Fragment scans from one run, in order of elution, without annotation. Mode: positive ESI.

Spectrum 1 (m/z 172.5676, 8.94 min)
Mass  rel. int. [%]
89.940  6
99.004  4
104.009  6
107.951  5
122.019  36
129.039  4
130.967  15
132.004  34
148.977  22
150.014  100

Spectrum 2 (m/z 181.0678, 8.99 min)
Mass  rel. int. [%]
56.965  5
98.962  6
111.969  7
116.972  57
131.086  100
139.963  3
139.988  31
146.063  5
164.074  6
181.068  78

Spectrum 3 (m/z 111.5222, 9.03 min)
Mass  rel. int. [%]
56.965  4
79.000  14
79.018  4
79.997  10
88.005  100
89.002  64
97.010  13
98.008  7

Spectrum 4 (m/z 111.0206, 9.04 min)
Mass  rel. int. [%]
79.000  29
88.005  100
97.010  11

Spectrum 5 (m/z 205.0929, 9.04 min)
Mass  rel. int. [%]
117.070  10
128.951  27
135.946  7
145.065  100
146.961  13
159.050  6
163.075  5
163.940  15
169.065  12
176.972  24
181.951  7
182.066  19
187.075  35
194.983  7

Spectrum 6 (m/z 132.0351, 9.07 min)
Mass  rel. int. [%]
79.000  15
79.018  5
79.997  6
88.005  100
89.003  74
97.010  19
98.008  12
99.004  10
100.014  5
104.009  4
111.021  5
115.965  13
117.960  9
122.020  19

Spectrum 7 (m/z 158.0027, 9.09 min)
Mass  rel. int. [%]
74.938  7
78.998  13
97.008  17
106.992  68
115.964  15
116.962  4
116.967  5
125.003  100
130.008  3
158.003  6

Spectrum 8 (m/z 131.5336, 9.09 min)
Mass  rel. int. [%]
79.000  18
79.018  6
88.005  100
97.010  14
115.964  10
122.020  9

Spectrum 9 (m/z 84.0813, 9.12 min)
Mass  rel. int. [%]
54.891  16
56.050  100
67.078  17
84.081  83

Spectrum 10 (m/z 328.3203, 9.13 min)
Mass  rel. int. [%]
77.006  8
95.016  13
107.137  6
145.836  6
217.835  13
224.100  7
226.089  6
263.865  8
263.905  100
281.916  12
286.921  21
324.381  6

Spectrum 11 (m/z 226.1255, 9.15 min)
Mass  rel. int. [%]
84.960  15
114.957  35
115.964  18
117.980  75
126.956  15
139.988  17
143.959  43
143.997  19
161.945  46
161.970  100
162.007  19
181.068  29
184.961  18
184.985  19

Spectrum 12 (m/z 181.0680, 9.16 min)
Mass  rel. int. [%]
56.965  4
98.962  8
111.969  6
116.972  60
131.086  100
139.988  30
146.063  4
164.073  4
181.068  73

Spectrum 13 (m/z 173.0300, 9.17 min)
Mass  rel. int. [%]
99.004  5
104.009  6
122.019  37
132.004  33
150.014  100
173.030  6

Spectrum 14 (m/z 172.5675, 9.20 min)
Mass  rel. int. [%]
89.940  8
99.004  4
104.009  5
107.951  5
122.019  35
125.961  3
129.038  6
130.967  17
132.004  34
148.977  26
150.014  100

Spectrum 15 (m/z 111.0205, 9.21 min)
Mass  rel. int. [%]
79.000  32
79.019  5
88.005  100
97.010  9

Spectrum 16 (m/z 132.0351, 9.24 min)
Mass  rel. int. [%]
79.000  13
79.018  7
79.997  13
88.005  100
89.002  69
97.010  19
98.008  12
99.004  7
100.014  6
111.021  7
112.018  6
115.964  14
117.960  7
122.019  19

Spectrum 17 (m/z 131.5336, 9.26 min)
Mass  rel. int. [%]
78.999  15
79.019  6
88.005  100
97.010  11
99.004  3
111.021  4
115.964  11
116.972  3
122.019  9

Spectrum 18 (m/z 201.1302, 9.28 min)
Mass  rel. int. [%]
55.935  22
88.969  18
95.016  23
114.972  15
128.951  100
129.950  33
129.954  26
135.945  51
136.945  21
146.961  37
147.964  17
153.956  13
158.961  34
159.964  34

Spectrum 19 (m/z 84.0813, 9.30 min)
Mass  rel. int. [%]
53.003  22
56.050  100
75.009  18
84.081  61

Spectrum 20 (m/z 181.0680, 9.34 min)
Mass  rel. int. [%]
56.965  4
98.962  6
111.969  4
116.972  55
131.086  100
139.988  30
146.063  4
164.074  6
181.068  76

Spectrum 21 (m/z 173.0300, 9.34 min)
Mass  rel. int. [%]
99.004  4
104.009  6
122.019  35
132.004  35
148.977  3
150.014  100
173.030  6

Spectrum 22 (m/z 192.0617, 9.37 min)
Mass  rel. int. [%]
82.014  7
86.993  4
100.025  7
110.009  29
123.965  11
128.019  100
146.030  11
151.035  9
169.035  3

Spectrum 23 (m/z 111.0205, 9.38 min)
Mass  rel. int. [%]
56.965  4
79.000  29
79.018  4
88.005  100
97.010  11

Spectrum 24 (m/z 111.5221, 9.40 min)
Mass  rel. int. [%]
79.000  20
79.018  5
79.997  12
88.005  100
89.002  60
97.010  14
98.008  9

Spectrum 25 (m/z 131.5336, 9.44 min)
Mass  rel. int. [%]
79.000  15
79.019  6
88.005  100
97.010  18
111.021  4
115.964  14
122.020  8

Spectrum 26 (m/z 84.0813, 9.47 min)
Mass  rel. int. [%]
56.050  100
69.944  15
84.081  41

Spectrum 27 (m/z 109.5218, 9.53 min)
Mass  rel. int. [%]
74.998  3
77.999  82
87.005  100

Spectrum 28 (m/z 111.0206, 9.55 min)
Mass  rel. int. [%]
79.000  34
88.005  100
97.010  7

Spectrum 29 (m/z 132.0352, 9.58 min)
Mass  rel. int. [%]
78.999  18
79.018  6
79.997  10
88.005  100
89.002  73
97.010  12
98.008  14
99.004  6
100.014  4
111.020  5
112.018  5
115.964  15
117.960  5
122.019  15

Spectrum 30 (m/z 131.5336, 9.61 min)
Mass  rel. int. [%]
79.000  19
79.018  5
88.005  100
97.010  10
111.020  4
115.964  14
122.020  5

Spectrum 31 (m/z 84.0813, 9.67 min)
Mass  rel. int. [%]
56.050  100
57.073  13
69.013  13
84.081  44

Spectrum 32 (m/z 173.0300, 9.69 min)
Mass  rel. int. [%]
99.004  4
104.009  5
122.019  35
132.004  30
150.014  100
173.030  7

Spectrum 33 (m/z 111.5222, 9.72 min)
Mass  rel. int. [%]
79.000  17
79.018  5
79.997  13
88.005  100
89.002  68
97.010  10
98.008  7

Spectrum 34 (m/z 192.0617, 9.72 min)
Mass  rel. int. [%]
68.983  3
82.014  6
86.993  3
96.996  4
100.025  8
110.009  32
123.965  11
128.019  100
146.030  11
146.980  3
151.035  10
168.940  3
169.035  4

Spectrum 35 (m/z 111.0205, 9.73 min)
Mass  rel. int. [%]
79.000  33
88.005  100
97.010  11

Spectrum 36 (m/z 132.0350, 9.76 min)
Mass  rel. int. [%]
79.000  11
79.018  5
79.997  7
88.005  100
89.002  71
97.010  15
98.008  11
99.004  5
100.014  5
111.021  6
112.019  10
115.964  12
117.960  6
122.019  13

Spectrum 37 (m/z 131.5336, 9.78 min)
Mass  rel. int. [%]
79.000  23
79.018  4
88.005  100
97.010  20
111.021  6
115.964  13
116.972  5
122.019  4

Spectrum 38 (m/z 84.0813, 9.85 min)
Mass  rel. int. [%]
53.003  16
56.050  100
68.941  13
71.922  14
84.081  40

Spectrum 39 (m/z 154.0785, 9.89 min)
Mass  rel. int. [%]
68.943  10
71.941  56
80.996  20
89.002  46
90.001  100
92.007  10
99.006  18
101.012  36
110.105  38
112.967  79
113.017  28
119.957  12
130.977  14
137.967  13

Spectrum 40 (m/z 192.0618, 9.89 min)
Mass  rel. int. [%]
68.983  4
82.014  6
96.996  5
100.025  5
110.009  27
123.965  10
128.019  100
146.030  14
151.035  11
169.035  5

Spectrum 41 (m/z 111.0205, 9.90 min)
Mass  rel. int. [%]
79.000  29
88.005  100
97.010  6

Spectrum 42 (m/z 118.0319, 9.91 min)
Mass  rel. int. [%]
58.066  21
59.074  28
68.986  11
76.934  54
77.006  56
95.016  100
95.857  12
112.967  24
118.032  19

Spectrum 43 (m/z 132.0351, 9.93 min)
Mass  rel. int. [%]
79.000  12
79.019  4
79.997  8
88.005  100
89.003  69
97.010  15
98.008  10
99.004  4
100.014  3
111.021  5
112.018  8
115.964  12
117.960  6
122.020  12

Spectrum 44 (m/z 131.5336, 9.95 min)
Mass  rel. int. [%]
79.000  20
79.018  5
88.005  100
97.010  13
111.021  4
115.964  15
116.972  4

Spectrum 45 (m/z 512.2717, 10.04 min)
Mass  rel. int. [%]
64.043  5
65.042  5
166.946  7
170.113  5
176.930  10
194.941  83
212.951  32
215.929  9
215.943  15
217.957  100
235.967  18
274.066  6

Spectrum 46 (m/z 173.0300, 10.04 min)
Mass  rel. int. [%]
99.004  4
104.009  7
122.020  34
130.967  4
132.004  33
148.977  4
150.014  100
173.030  8

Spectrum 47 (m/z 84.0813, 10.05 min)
Mass  rel. int. [%]
56.050  100
67.891  21
84.081  71

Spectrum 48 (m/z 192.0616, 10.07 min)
Mass  rel. int. [%]
82.014  6
86.993  5
96.996  5
100.025  7
110.009  30
123.965  10
128.019  100
146.030  12
146.980  3
151.035  11
169.035  5

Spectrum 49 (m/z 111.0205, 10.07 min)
Mass  rel. int. [%]
79.000  29
79.018  4
88.005  100
97.010  8

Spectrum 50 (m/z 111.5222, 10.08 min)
Mass  rel. int. [%]
79.000  21
79.997  12
88.005  100
89.002  59
97.010  15
98.008  8

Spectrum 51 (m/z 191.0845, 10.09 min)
Mass  rel. int. [%]
71.061  11
105.963  27
113.964  63
131.974  9
139.982  9
140.030  11
141.959  14
149.956  31
150.014  8
158.961  9
167.963  8
167.977  26
168.025  15
191.085  100

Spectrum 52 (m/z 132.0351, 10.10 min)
Mass  rel. int. [%]
79.000  13
79.997  8
88.005  100
89.002  76
97.010  14
98.008  11
99.004  5
100.014  7
111.021  6
112.018  6
115.964  13
116.972  4
117.960  8
122.019  7

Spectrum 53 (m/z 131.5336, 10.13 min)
Mass  rel. int. [%]
79.000  19
79.018  7
88.005  100
97.010  15
115.964  13
122.020  5

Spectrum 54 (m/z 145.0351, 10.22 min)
Mass  rel. int. [%]
62.930  12
103.956  11
104.009  6
121.966  90
122.019  100
145.035  8

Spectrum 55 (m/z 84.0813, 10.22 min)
Mass  rel. int. [%]
53.003  14
56.050  100
84.081  36

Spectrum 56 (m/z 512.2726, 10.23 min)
Mass  rel. int. [%]
102.852  5
166.946  14
176.931  6
194.941  100
212.951  31
215.930  9
215.943  10
217.957  94
219.986  7
230.025  5
234.001  6
235.967  21
248.016  7
345.427  4

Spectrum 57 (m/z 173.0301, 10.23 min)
Mass  rel. int. [%]
99.004  5
104.009  7
122.019  35
130.967  3
132.004  34
148.977  5
150.014  100
173.030  8

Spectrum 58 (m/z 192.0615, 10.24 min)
Mass  rel. int. [%]
82.014  4
86.993  3
96.996  3
100.025  7
110.009  25
123.965  9
128.019  100
146.030  12
151.035  14
169.034  3

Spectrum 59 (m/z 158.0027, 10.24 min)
Mass  rel. int. [%]
63.003  8
74.938  12
78.998  10
97.008  23
106.992  67
115.047  9
115.964  35
116.962  7
116.968  22
125.003  100
130.008  9
134.972  9
134.978  8
148.018  8

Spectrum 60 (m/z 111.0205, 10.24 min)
Mass  rel. int. [%]
79.000  33
79.018  5
88.005  100
97.010  8

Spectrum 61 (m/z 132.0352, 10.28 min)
Mass  rel. int. [%]
79.000  11
79.018  4
79.997  7
88.005  100
89.002  62
97.010  15
98.008  15
100.014  4
111.021  7
112.018  7
115.964  11
117.960  7
122.019  9

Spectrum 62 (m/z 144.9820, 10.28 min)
Mass  rel. int. [%]
62.930  13
103.956  14
104.009  7
121.966  89
122.019  100
144.982  10

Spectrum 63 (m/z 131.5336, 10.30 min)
Mass  rel. int. [%]
69.994  4
79.000  19
79.018  9
88.005  100
97.010  16
115.964  17
116.972  5

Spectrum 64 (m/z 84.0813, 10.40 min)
Mass  rel. int. [%]
56.050  100
84.081  45

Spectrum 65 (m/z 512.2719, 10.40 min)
Mass  rel. int. [%]
83.945  4
96.871  3
166.945  8
176.931  5
194.941  100
205.969  7
212.951  35
217.957  97
219.984  9
234.001  4
235.967  13
248.015  5
280.925  4
415.195  4

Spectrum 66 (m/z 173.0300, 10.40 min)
Mass  rel. int. [%]
99.004  5
104.009  7
122.019  36
128.951  3
130.967  4
132.004  35
148.977  4
149.940  3
149.978  4
150.014  100
173.030  8

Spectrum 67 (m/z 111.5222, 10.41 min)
Mass  rel. int. [%]
79.000  21
79.018  3
79.997  13
88.005  100
89.003  60
97.010  10
98.008  7

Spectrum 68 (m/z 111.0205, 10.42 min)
Mass  rel. int. [%]
79.000  41
88.005  100
97.010  10

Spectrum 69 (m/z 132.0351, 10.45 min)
Mass  rel. int. [%]
79.000  12
79.018  3
79.997  11
88.005  100
89.003  72
97.010  19
98.008  9
100.014  9
111.021  5
115.964  16
117.960  10
122.020  6

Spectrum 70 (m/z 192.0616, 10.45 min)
Mass  rel. int. [%]
82.014  7
86.993  3
96.996  4
100.025  6
109.065  6
110.009  31
123.964  9
128.019  100
146.030  12
151.035  11

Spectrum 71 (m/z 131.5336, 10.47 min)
Mass  rel. int. [%]
79.000  24
79.019  6
88.005  100
97.010  11
111.021  4
115.964  13
116.972  3

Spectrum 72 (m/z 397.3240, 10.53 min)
Mass  rel. int. [%]
60.049  1
69.045  8
79.025  1
96.031  1
126.852  1
143.054  1
178.968  1
353.869  1
362.780  1
379.229  2
379.314  21
397.324  100

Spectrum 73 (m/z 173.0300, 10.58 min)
Mass  rel. int. [%]
99.004  5
104.009  5
122.019  36
128.951  5
130.966  4
132.004  31
148.977  6
149.978  3
149.980  3
150.014  100
173.030  8

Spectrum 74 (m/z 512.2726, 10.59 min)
Mass  rel. int. [%]
166.946  10
176.930  7
184.956  3
194.941  92
205.968  4
212.951  29
215.945  8
217.957  100
219.985  5
234.001  4
235.967  14
248.015  3
258.983  6
415.195  4

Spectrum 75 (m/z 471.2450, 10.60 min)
Mass  rel. int. [%]
166.946  14
176.930  9
184.957  8
194.941  100
205.969  13
212.951  36
217.957  63
219.985  16
234.001  10
262.030  7
287.704  7
378.738  7
395.967  7
419.176  7

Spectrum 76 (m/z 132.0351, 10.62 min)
Mass  rel. int. [%]
79.000  13
79.018  7
79.997  8
88.005  100
89.003  77
97.010  17
98.008  11
100.014  4
111.021  8
112.018  6
115.964  13
116.972  6
117.960  8
122.020  4

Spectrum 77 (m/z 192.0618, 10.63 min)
Mass  rel. int. [%]
82.014  7
96.996  4
100.025  7
109.065  6
110.009  31
123.965  12
128.019  100
146.030  11
151.035  10
169.035  4

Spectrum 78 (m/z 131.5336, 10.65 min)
Mass  rel. int. [%]
79.000  31
88.005  100
97.010  12
100.014  6
111.020  5
115.964  20

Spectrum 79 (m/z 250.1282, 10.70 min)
Mass  rel. int. [%]
167.917  9
168.925  4
185.928  37
190.933  4
203.938  48
208.944  100
226.954  98

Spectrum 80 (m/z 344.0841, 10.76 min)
Mass  rel. int. [%]
77.006  10
81.070  5
95.016  13
95.086  4
166.946  16
176.930  6
194.941  100
205.969  3
212.951  32
217.957  74
235.967  13
258.983  4
265.019  5
326.258  26

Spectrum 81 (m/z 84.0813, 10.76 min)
Mass  rel. int. [%]
56.050  100
57.935  12
77.898  12
84.081  63

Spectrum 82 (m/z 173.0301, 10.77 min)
Mass  rel. int. [%]
57.071  3
59.050  5
99.004  5
104.009  5
122.019  38
128.951  4
130.966  4
131.930  5
132.004  32
148.977  6
149.940  7
150.014  100
173.030  8

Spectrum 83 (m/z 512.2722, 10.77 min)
Mass  rel. int. [%]
166.946  12
176.930  12
194.941  100
205.969  6
212.951  30
215.942  9
217.956  98
219.985  4
235.967  13
258.983  7
415.196  5

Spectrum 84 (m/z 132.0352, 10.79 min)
Mass  rel. int. [%]
79.000  17
79.997  9
88.005  100
89.003  75
97.010  13
98.008  9
100.014  7
112.018  3
115.964  12
116.972  3
117.960  9
122.020  4

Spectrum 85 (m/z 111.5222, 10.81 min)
Mass  rel. int. [%]
79.000  24
79.997  14
88.005  100
89.003  65
97.010  10
98.008  9

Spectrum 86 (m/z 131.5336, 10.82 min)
Mass  rel. int. [%]
79.000  25
88.005  100
97.010  9
111.021  6
115.964  14
116.972  5

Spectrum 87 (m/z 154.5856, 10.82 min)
Mass  rel. int. [%]
72.938  35
90.001  7
90.948  10
92.026  10
113.964  100
114.092  4
131.974  29

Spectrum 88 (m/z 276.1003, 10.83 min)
Mass  rel. int. [%]
84.960  5
95.016  7
139.988  14
150.980  6
168.991  100
175.001  8
184.986  39
192.007  6
194.134  4
211.927  7
252.872  5
252.927  6
253.085  64
276.101  36

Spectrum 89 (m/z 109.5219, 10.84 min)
Mass  rel. int. [%]
68.994  3
77.002  5
77.999  100
81.071  5
86.007  3
87.005  84
91.055  3
94.042  5

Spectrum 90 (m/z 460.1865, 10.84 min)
Mass  rel. int. [%]
223.962  14
225.941  12
226.949  14
228.928  32
242.943  48
244.923  13
279.016  15
293.033  12
297.027  30
311.043  57
313.022  24
381.121  100
399.132  11
404.137  11

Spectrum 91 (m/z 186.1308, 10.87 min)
Mass  rel. int. [%]
61.011  46
62.990  5
75.027  24
77.006  8
79.022  27
93.037  21
95.016  10
102.037  5
107.053  8
121.068  4
127.094  14
145.104  36
163.115  100
186.131  11

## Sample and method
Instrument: Q Exactive
Run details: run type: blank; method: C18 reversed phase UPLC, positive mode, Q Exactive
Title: Massive Cotton pos gutcontent faeces
Repository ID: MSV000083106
